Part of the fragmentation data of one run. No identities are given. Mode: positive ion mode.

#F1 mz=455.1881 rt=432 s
90.977 (74); 91.020 (4); 97.026 (51); 275.110 (42); 322.822 (50); 342.795 (46); 358.869 (40); 377.820 (39); 382.733 (34); 382.837 (79); 394.799 (48); 401.862 (8); 425.986 (10); 455.185 (100)

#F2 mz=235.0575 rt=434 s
76.021 (37); 83.057 (52); 100.989 (88); 113.962 (73); 137.066 (21); 157.956 (60); 157.996 (6); 160.883 (100); 166.957 (3); 175.922 (53); 176.066 (10); 182.187 (15); 198.851 (58)

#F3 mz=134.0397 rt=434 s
60.986 (78); 61.014 (5); 72.987 (44); 74.024 (44); 75.002 (72); 84.960 (30); 90.904 (15); 92.899 (41); 92.987 (7); 93.011 (61); 118.919 (100); 120.020 (14); 120.036 (5); 120.085 (6)

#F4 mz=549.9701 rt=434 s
135.031 (100); 136.062 (71); 136.082 (18); 246.860 (97); 288.960 (27); 300.933 (17); 400.060 (75); 473.728 (17); 496.803 (13); 498.729 (32); 510.207 (85); 514.918 (53); 531.957 (80); 532.711 (26)

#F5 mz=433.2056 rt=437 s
76.925 (17); 112.048 (89); 136.058 (17); 155.070 (100); 155.817 (8); 173.077 (36); 218.116 (11); 249.078 (18); 285.358 (13); 314.813 (34); 356.029 (19); 376.008 (14); 378.860 (43); 430.048 (12)

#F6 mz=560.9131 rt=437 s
84.014 (18); 97.030 (90); 112.064 (14); 428.065 (8); 452.689 (43); 457.112 (100); 457.185 (6); 460.806 (69); 468.888 (91); 482.958 (58); 485.696 (70); 558.997 (12)

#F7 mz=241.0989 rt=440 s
74.930 (42); 74.951 (5); 81.929 (8); 85.025 (17); 88.040 (58); 129.013 (42); 136.025 (10); 145.018 (73); 145.069 (6); 157.991 (62); 158.026 (9); 178.899 (18); 197.890 (100); 201.131 (6)

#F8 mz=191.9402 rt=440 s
85.088 (14); 88.979 (20); 89.060 (82); 105.952 (14); 110.072 (65); 118.919 (28); 122.969 (29); 132.901 (10); 134.894 (100); 149.915 (8); 151.053 (31); 151.076 (9); 152.999 (21); 153.151 (14)

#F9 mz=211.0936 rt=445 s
69.069 (45); 70.064 (52); 96.961 (34); 108.052 (91); 120.956 (19); 120.979 (27); 122.970 (100); 124.965 (75); 138.964 (34); 145.036 (15); 151.921 (93); 151.954 (11); 168.968 (9); 196.874 (16)

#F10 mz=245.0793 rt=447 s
84.959 (57); 101.925 (7); 113.115 (56); 123.016 (12); 128.872 (100); 128.923 (6); 128.962 (3); 136.062 (7); 173.191 (6); 173.224 (14); 174.955 (48); 187.847 (33); 188.908 (17); 189.780 (13)

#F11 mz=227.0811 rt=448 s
72.935 (100); 72.968 (7); 84.959 (77); 114.110 (17); 141.136 (10); 143.956 (88); 155.969 (68)

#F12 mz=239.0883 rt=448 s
93.070 (43); 138.026 (45); 150.030 (18); 151.920 (28); 179.924 (100); 194.877 (83); 194.957 (33); 194.999 (5); 204.901 (11)

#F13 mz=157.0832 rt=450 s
60.986 (39); 71.928 (19); 72.936 (34); 72.985 (100); 74.930 (22); 89.942 (16); 102.925 (7); 105.068 (16); 115.055 (20); 116.976 (53); 117.058 (12); 130.065 (17); 132.078 (9); 142.063 (9)

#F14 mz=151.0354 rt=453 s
61.092 (5); 66.019 (100); 66.055 (5); 66.066 (3); 66.932 (16); 68.982 (84); 69.018 (6); 69.093 (7); 73.069 (5); 92.046 (40); 104.957 (50); 110.010 (35)

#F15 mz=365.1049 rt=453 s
75.064 (100); 75.107 (5); 136.058 (30); 177.060 (66); 177.116 (3); 278.840 (21); 285.798 (6); 287.977 (34); 288.851 (28); 308.788 (34); 308.855 (3); 312.789 (32); 323.126 (19); 328.080 (9)

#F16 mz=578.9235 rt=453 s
136.059 (100); 164.058 (29); 231.074 (31); 302.263 (14); 312.832 (27); 423.149 (16); 437.496 (16); 447.368 (25); 447.706 (15); 454.370 (16); 467.720 (20); 501.897 (42); 509.777 (18); 526.674 (14)

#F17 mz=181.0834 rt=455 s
93.974 (3); 95.976 (6); 97.945 (6); 97.968 (100); 98.971 (13); 100.932 (16); 128.065 (4); 140.947 (2)

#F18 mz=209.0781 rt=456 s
60.986 (100); 61.011 (10); 61.027 (4); 83.909 (9); 92.966 (62); 93.002 (6); 117.876 (9); 147.116 (56); 147.142 (7); 149.907 (88); 150.914 (6); 192.097 (37); 194.772 (3)

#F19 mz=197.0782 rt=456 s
82.028 (54); 84.957 (20); 90.904 (14); 96.961 (93); 113.963 (40); 126.971 (58); 128.948 (100); 132.903 (26); 132.926 (8); 135.904 (53); 152.866 (99); 152.901 (8); 161.976 (46); 183.044 (37)

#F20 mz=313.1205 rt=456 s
61.010 (49); 61.050 (17); 79.017 (39); 91.053 (41); 114.036 (100); 121.966 (32); 156.889 (76); 165.872 (50); 188.035 (85); 207.991 (12); 216.946 (25); 225.845 (60); 235.836 (28); 260.969 (69)

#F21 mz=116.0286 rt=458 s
71.069 (66); 72.985 (51); 73.012 (4); 74.930 (100); 74.966 (5); 75.001 (56); 75.099 (13); 98.075 (3); 99.108 (9)

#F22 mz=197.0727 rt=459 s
84.957 (26); 95.061 (99); 95.088 (11); 95.109 (5); 113.965 (100); 114.006 (5); 117.934 (86); 117.968 (8); 117.997 (3); 120.952 (79); 121.009 (3); 135.917 (31); 135.948 (2); 138.960 (3)

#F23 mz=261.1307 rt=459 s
120.029 (63); 173.041 (92); 174.879 (53); 185.013 (52); 204.830 (79); 204.847 (26); 214.854 (17); 220.822 (6); 231.092 (5); 232.866 (47); 245.971 (34); 254.835 (100); 254.883 (12); 261.130 (62)

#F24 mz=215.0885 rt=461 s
70.028 (80); 72.042 (60); 72.058 (9); 100.048 (85); 100.108 (4); 109.873 (40); 139.911 (8); 140.915 (100); 140.963 (9); 208.929 (58)

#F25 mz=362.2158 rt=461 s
84.919 (44); 84.958 (63); 102.091 (26); 107.048 (34); 152.053 (75); 194.193 (27); 227.024 (100); 244.019 (27); 244.800 (63); 285.806 (36); 302.887 (34); 304.838 (59); 313.800 (39); 327.066 (10)

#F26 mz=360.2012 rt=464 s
84.958 (41); 86.069 (14); 101.023 (26); 172.100 (63); 220.079 (35); 242.100 (13); 242.145 (17); 242.843 (50); 246.888 (23); 260.111 (100); 270.858 (53); 305.324 (11); 305.797 (57); 360.196 (93)

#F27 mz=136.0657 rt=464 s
72.937 (31); 77.040 (47); 81.936 (26); 96.939 (51); 96.958 (12); 96.974 (4); 110.059 (21); 118.921 (100); 118.981 (4); 119.032 (50); 119.076 (3); 120.080 (32); 120.953 (14); 121.041 (37)

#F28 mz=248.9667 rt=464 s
72.080 (100); 72.935 (63); 74.980 (15); 99.001 (38); 134.144 (7); 149.069 (42); 178.086 (16); 206.979 (40); 207.009 (24); 212.860 (16); 212.944 (76); 234.149 (55); 242.858 (10); 244.112 (41)

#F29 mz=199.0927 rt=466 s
62.060 (100); 70.979 (24); 72.936 (52); 72.965 (3); 72.974 (4); 85.065 (57); 96.958 (76); 102.089 (18); 111.012 (49); 111.050 (3); 111.890 (39); 137.960 (24)

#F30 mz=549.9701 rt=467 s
97.031 (20); 136.061 (100); 137.055 (31); 225.937 (13); 350.890 (9); 392.825 (9); 394.869 (23); 434.751 (13); 452.021 (31); 458.734 (9); 472.671 (19); 473.175 (21); 498.789 (12); 531.957 (13)

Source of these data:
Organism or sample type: Homo sapiens
MS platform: 6540 Q-TOF LC/MS
Time: 16 h
Treatment: unstimulated control
Material: MAIT cells (CD161+ TCR Va7.2+), intracellular extract
Data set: Metabolomics Workbench ST001653 - GNPS Mucosal-Associated-Invariant-T (MAIT) cells stimulated with IL-12/IL-12, anti-CD3/CD28 or both for 16 hours
